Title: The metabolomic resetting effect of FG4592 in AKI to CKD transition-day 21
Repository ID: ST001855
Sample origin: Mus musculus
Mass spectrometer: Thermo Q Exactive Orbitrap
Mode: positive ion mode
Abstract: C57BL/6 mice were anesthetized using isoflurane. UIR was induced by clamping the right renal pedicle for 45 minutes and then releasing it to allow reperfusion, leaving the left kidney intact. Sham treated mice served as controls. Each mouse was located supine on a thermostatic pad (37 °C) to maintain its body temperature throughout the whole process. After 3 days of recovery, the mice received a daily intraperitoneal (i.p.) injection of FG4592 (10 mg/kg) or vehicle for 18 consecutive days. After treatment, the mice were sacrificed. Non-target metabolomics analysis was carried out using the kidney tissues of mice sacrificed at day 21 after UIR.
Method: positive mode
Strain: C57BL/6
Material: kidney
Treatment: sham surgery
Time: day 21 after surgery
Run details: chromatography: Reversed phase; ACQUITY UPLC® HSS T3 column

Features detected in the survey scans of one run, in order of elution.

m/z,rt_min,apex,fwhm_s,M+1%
107.1,1.64,4.4e5,11,-
224.1,1.64,4.2e5,9,-
156.1,1.64,3.7e5,13,-
317.2,1.64,3.4e5,7,-
138.1,1.66,3.8e6,4,-
205.1,1.66,2.8e6,4,-
218.1,1.66,2.6e6,7,-
186.1,1.66,2.3e6,12,21
173.1,1.66,1.5e6,7,-
187.1,1.66,1.4e6,8,-
175.1,1.66,1.3e6,8,-
161.1,1.66,9.0e5,8,-
111.1,1.66,8.3e5,16,-
290.1,1.66,6.9e5,11,-
224.1,1.66,6.9e5,7,-
127.1,1.66,6.2e5,7,-
168.1,1.66,6.1e5,9,-
202.1,1.66,5.3e5,7,-
184.1,1.66,4.5e5,5,-
93.1,1.66,4.3e5,29,-
260.1,1.66,4.3e5,7,-
120.1,1.68,3.0e6,5,-
307.2,1.68,2.7e6,4,-
126.0,1.68,1.9e6,11,-
150.0,1.68,1.7e6,9,-
176.1,1.68,1.6e6,5,-
190.1,1.68,1.3e6,5,-
291.2,1.68,1.1e6,13,-
263.1,1.68,7.2e5,8,-
158.1,1.68,6.9e5,5,-
114.1,1.68,6.8e5,14,-
229.1,1.68,6.8e5,8,-
321.2,1.68,6.6e5,9,-
88.0,1.68,6.5e5,5,-
287.1,1.68,5.7e5,28,-
129.1,1.68,5.5e5,5,-
360.1,1.68,3.7e5,5,-
182.1,1.68,2.3e5,11,-
352.1,1.68,2.2e5,9,-
277.2,1.70,2.9e6,5,-
